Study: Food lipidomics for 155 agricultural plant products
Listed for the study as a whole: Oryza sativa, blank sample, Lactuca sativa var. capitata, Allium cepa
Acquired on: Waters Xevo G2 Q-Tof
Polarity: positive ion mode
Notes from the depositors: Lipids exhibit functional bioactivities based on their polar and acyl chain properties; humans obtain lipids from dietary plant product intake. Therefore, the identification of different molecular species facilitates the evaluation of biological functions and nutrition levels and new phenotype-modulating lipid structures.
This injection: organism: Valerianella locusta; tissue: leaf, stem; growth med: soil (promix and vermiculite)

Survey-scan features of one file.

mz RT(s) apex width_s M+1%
429.372 233 1.4e4 9 25
806.566 233 1.4e4 13 -
838.581 233 3.8e3 13 -
1489.054 233 3.7e3 13 -
711.489 233 2.1e3 13 -
1479.062 235 7.6e3 11 -
1441.024 235 2.2e3 15 -
756.553 237 1.6e6 9 45
1513.107 237 4.6e4 7 46
1538.117 237 4.4e4 7 92
1470.054 237 2.9e4 7 87
552.502 237 9.7e3 9 -
724.522 237 5.1e3 11 -
1505.078 237 3.5e3 13 -
617.509 237 3.5e3 9 -
782.410 237 3.3e3 19 -
1494.051 237 2.3e3 11 -
808.547 237 1.7e3 24 -
782.568 239 8.8e5 11 47
794.577 239 2.5e5 7 50
714.506 239 1.9e5 9 47
744.553 239 2.5e4 11 44
1496.070 239 2.3e4 9 -
1564.132 239 1.5e4 9 -
1498.080 239 1.1e4 9 39
1455.030 239 9.4e3 11 -
1566.134 239 7.4e3 10 -
1443.051 239 4.8e3 10 -
717.517 239 3.3e3 9 -
783.443 239 2.3e3 15 -
1473.085 239 1.9e3 26 -
1526.107 239 1.9e3 15 38
688.491 239 1.7e3 17 -
740.522 241 1.8e5 13 48
946.647 241 3.3e4 8 53
704.523 241 1.9e4 8 -
577.519 241 1.7e4 6 -
1522.085 241 1.2e4 8 76
1481.041 241 7.7e3 13 -
767.563 241 6.8e3 15 -
1469.070 241 6.6e3 8 -
750.535 241 3.6e3 11 -
840.624 241 2.9e3 10 -
1531.093 241 2.0e3 6 121
754.533 241 1.8e3 15 -
934.647 243 5.3e4 8 53
809.579 243 5.5e3 11 -
425.800 243 1.7e3 24 -
732.553 246 3.6e4 9 43
322.266 246 3.1e3 17 -
413.800 246 1.8e3 9 -
770.572 248 1.3e5 9 49
1511.095 248 4.0e3 13 -
850.589 248 2.0e3 15 -
758.564 250 1.7e6 11 45
1516.122 250 6.5e4 9 94
1475.076 250 3.0e4 11 45
591.496 250 1.6e4 7 -
758.865 250 6.8e3 9 -
762.577 250 6.0e3 11 -
759.396 250 2.3e3 13 -
313.273 250 1.7e3 15 -
716.517 252 1.8e5 11 46
960.655 252 1.4e5 9 59
796.587 252 7.9e4 9 54
951.576 252 1.0e4 6 -
577.515 252 5.6e3 11 21
1519.122 252 3.7e3 17 -
919.548 252 2.9e3 6 -
749.533 252 2.9e3 26 -
1495.069 252 2.6e3 11 -
1500.086 254 4.3e3 8 -
556.526 254 4.2e3 11 29
1502.094 254 1.9e3 8 -
784.580 256 2.6e5 12 49
742.532 256 2.5e4 11 47
746.565 256 1.2e4 8 42
1542.135 256 7.8e3 10 98
816.617 256 4.0e3 19 -
335.257 256 1.9e3 13 -
751.535 256 1.9e3 15 -
630.505 258 6.4e4 9 -
579.531 258 5.0e3 6 -
430.378 260 9.9e4 10 -
429.371 260 4.8e4 8 -
768.549 260 4.8e3 12 44
1568.150 260 3.4e3 9 -
568.429 260 3.4e3 18 -
551.420 260 3.3e3 8 -
772.586 263 7.9e4 8 49
810.597 263 1.9e4 12 51
925.526 263 6.7e3 15 -
734.566 263 6.1e3 8 -
593.509 263 4.9e3 6 -
974.672 265 4.9e3 6 55
569.428 267 2.7e3 40 -
907.520 269 4.5e5 9 70
906.512 269 1.2e4 8 -
569.435 269 2.5e3 9 -
760.582 270 1.4e5 12 49
921.500 270 2.6e3 7 -
905.513 270 1.8e3 8 -
632.523 272 8.2e4 6 -
798.603 272 3.7e4 9 53
615.496 272 8.8e3 8 -
896.673 272 5.4e3 9 55
594.509 272 4.6e3 6 31
746.578 272 1.9e3 17 -
840.630 272 1.7e3 12 -
967.544 274 6.8e3 15 80
988.691 276 3.3e4 11 -
744.551 276 8.2e3 8 51
990.697 276 6.5e3 8 -
786.598 278 2.1e5 11 49
889.512 278 3.4e3 5 -
993.645 278 3.2e3 8 -
808.579 278 3.1e3 9 -
774.601 280 1.1e4 11 51
905.576 282 4.8e3 7 -
906.517 282 3.7e3 10 -
887.572 282 1.7e3 15 -
907.520 283 1.1e5 8 75
777.617 283 1.8e3 8 -
608.524 286 2.6e5 7 40
591.497 286 4.1e4 9 41
313.273 286 9.5e3 7 -
335.258 286 8.7e3 10 -
776.629 286 1.9e3 14 -
816.652 288 3.7e4 10 -
770.567 288 1.2e4 9 52
800.617 288 1.1e4 16 57
649.550 288 3.4e3 9 -
1002.706 288 1.9e3 10 -
812.614 290 1.5e5 14 52
634.538 290 5.2e4 8 40
617.512 290 4.8e3 6 -
870.668 290 3.7e3 8 39
337.273 290 1.6e3 10 -
990.710 292 4.4e3 8 -
599.502 292 1.7e3 9 37
891.524 294 2.2e4 6 73
451.355 294 1.2e4 5 -
896.671 294 1.9e3 7 -
890.515 296 3.4e3 6 -
842.592 296 2.8e3 21 57
894.518 296 2.2e3 8 -
896.660 296 1.8e3 14 -
798.646 297 3.2e3 5 -
788.614 298 2.2e4 13 47
998.723 299 4.2e3 6 55
622.539 300 3.8e3 8 -
529.498 300 1.8e3 5 -
830.671 301 1.0e4 6 51
909.535 301 6.1e3 11 -
911.536 301 2.3e3 8 -
551.424 301 2.1e3 9 -
610.539 303 1.2e5 7 44
663.452 303 3.1e4 7 45
313.272 303 1.1e4 7 -
903.562 303 5.7e3 8 51
773.589 303 5.5e3 7 -
593.508 303 5.0e3 6 -
615.491 303 4.8e3 7 -
1017.725 303 3.1e3 8 47
826.630 305 3.3e4 11 47
575.503 305 1.0e4 10 -
926.536 305 3.3e3 12 -
829.633 305 1.8e3 11 -
814.629 307 1.2e5 10 50
535.470 307 1.1e4 14 -
636.554 307 7.4e3 6 -
997.715 307 2.7e3 6 -
925.521 307 1.8e3 13 -
844.611 307 1.7e3 10 -
885.550 309 1.1e5 6 61
655.604 309 2.0e4 6 27
894.434 313 8.9e3 9 -
893.540 314 7.5e5 9 70
1340.302 314 2.1e3 5 -
892.533 315 1.0e5 7 -
570.441 315 6.8e3 9 40
891.524 315 5.5e3 7 -
937.532 315 4.8e3 9 66
844.685 316 2.6e4 6 56
907.520 316 4.8e3 11 57
908.522 316 4.6e3 15 -
552.431 318 4.0e4 16 49
798.603 318 7.1e3 10 47
786.597 318 4.2e3 14 -
788.617 318 2.0e3 14 -
814.630 320 2.5e4 14 46
760.583 320 1.6e3 36 -
840.645 322 5.9e4 14 56
953.565 322 1.3e4 8 -
612.554 322 9.6e3 6 -
656.617 322 7.3e3 6 -
758.567 322 5.4e3 43 38
955.563 322 5.2e3 10 -
830.667 322 2.2e3 19 -
828.647 324 1.8e4 12 51
